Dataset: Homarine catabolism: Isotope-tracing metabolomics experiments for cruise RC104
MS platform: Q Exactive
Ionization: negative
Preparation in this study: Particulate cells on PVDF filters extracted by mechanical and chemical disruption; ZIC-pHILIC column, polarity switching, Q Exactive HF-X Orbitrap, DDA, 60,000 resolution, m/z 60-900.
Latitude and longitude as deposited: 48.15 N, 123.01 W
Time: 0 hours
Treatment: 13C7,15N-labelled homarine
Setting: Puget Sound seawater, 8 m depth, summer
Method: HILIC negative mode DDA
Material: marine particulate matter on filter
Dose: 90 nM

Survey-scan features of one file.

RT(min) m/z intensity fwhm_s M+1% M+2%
10.60 165.077 1.2e4 10 - -
10.62 65.013 6.4e4 9 - -
10.62 116.003 4.0e4 41 - -
10.62 100.970 3.2e4 49 - -
10.62 97.973 1.4e4 10 - -
10.64 96.953 4.0e4 11 - -
10.64 61.036 3.8e4 32 - -
10.64 130.050 2.2e4 45 - -
10.64 258.921 1.7e4 11 - -
10.64 96.986 1.4e4 11 - -
10.64 240.882 1.3e4 10 - -
10.66 74.939 8.5e4 44 - -
10.66 75.007 8.3e4 82 - -
10.66 148.863 7.2e4 45 - -
10.66 117.018 7.0e4 58 - -
10.66 61.017 6.0e4 10 - -
10.66 181.071 4.4e4 15 - -
10.66 205.849 2.5e4 67 - -
10.66 190.844 2.0e4 24 - -
10.68 95.956 3.7e4 34 - -
10.68 284.768 2.2e4 52 - -
10.70 172.910 3.7e4 50 - -
10.70 96.976 3.4e4 18 - -
10.70 211.279 2.3e4 28 - -
10.70 242.786 2.3e4 30 - -
10.70 96.984 1.8e4 67 - -
10.73 208.842 8.7e4 64 - -
10.73 212.861 7.8e4 56 - -
10.73 99.969 4.9e4 64 - -
10.73 282.770 2.3e4 35 - -
10.75 98.973 7.6e4 64 - -
10.75 120.954 2.6e4 9 - -
10.75 174.827 1.8e4 20 - -
10.75 154.944 1.3e4 10 - -
10.76 216.856 5.0e4 27 - -
10.76 95.956 4.0e4 31 - -
10.76 96.953 3.9e4 14 - -
10.76 187.883 3.2e4 51 - -
10.76 87.007 3.1e4 57 - -
10.76 213.862 2.5e4 57 - -
10.76 276.859 1.3e4 10 - -
10.79 157.051 4.4e4 18 - -
10.79 116.916 3.0e4 44 - -
10.79 168.884 2.3e4 29 - -
10.79 96.986 2.1e4 36 - -
10.79 150.887 1.7e4 8 - -
10.79 274.862 1.6e4 13 - -
10.79 232.869 1.4e4 15 - -
10.79 133.040 1.4e4 12 - -
10.79 123.671 1.3e4 49 - -
10.80 61.115 8.5e4 13 - -
10.80 230.803 3.3e4 13 - -
10.80 146.024 1.4e4 9 - -
10.80 210.059 1.4e4 15 - -
10.80 150.030 1.1e4 20 - -
10.82 76.969 6.7e4 12 - -
10.82 96.921 4.7e4 6 - -
10.82 210.840 3.1e4 40 - -
10.82 204.857 2.1e4 32 - -
10.82 112.998 2.0e4 47 - -
10.82 228.069 1.7e4 19 - -
10.82 202.860 1.6e4 29 - -
10.82 97.019 1.6e4 8 - -
10.82 84.019 1.5e4 19 - -
10.84 190.876 7.3e4 44 22 -
10.84 223.815 4.0e4 27 - -
10.84 90.008 2.7e4 12 - -
10.84 320.732 1.9e4 30 - -
10.84 173.081 1.6e4 13 - -
10.84 123.694 1.2e4 33 - -
10.86 61.115 8.4e4 5 - -
10.86 137.944 3.0e4 39 - -
10.86 212.237 1.8e4 7 - -
10.86 139.941 1.3e4 9 - -
10.88 204.848 8.7e4 42 - -
10.88 74.961 3.8e4 49 - -
10.88 130.956 2.2e4 47 - -
10.88 209.843 2.2e4 39 - -
10.88 150.917 1.8e4 11 - -
10.90 225.812 6.2e4 32 - -
10.90 110.898 3.6e4 45 - -
10.90 103.998 3.2e4 27 - -
10.90 184.007 3.2e4 64 - -
10.90 240.789 2.9e4 47 - -
10.90 128.034 2.5e4 41 - -
10.90 250.835 2.0e4 35 - -
10.90 212.131 2.0e4 51 - -
10.90 104.024 2.0e4 12 - -
10.90 116.003 1.9e4 10 - -
10.90 134.959 1.6e4 17 - -
10.90 148.890 1.4e4 9 - -
10.90 214.903 1.3e4 7 - -
10.90 154.026 1.3e4 9 - -
10.92 167.078 2.5e4 12 - -
10.92 212.906 2.1e4 28 - -
10.92 174.076 2.0e4 16 - -
10.92 277.093 1.8e4 18 - -
10.92 61.026 1.7e4 12 - -
10.92 345.130 1.7e4 23 - -
10.95 227.809 5.1e4 26 - -
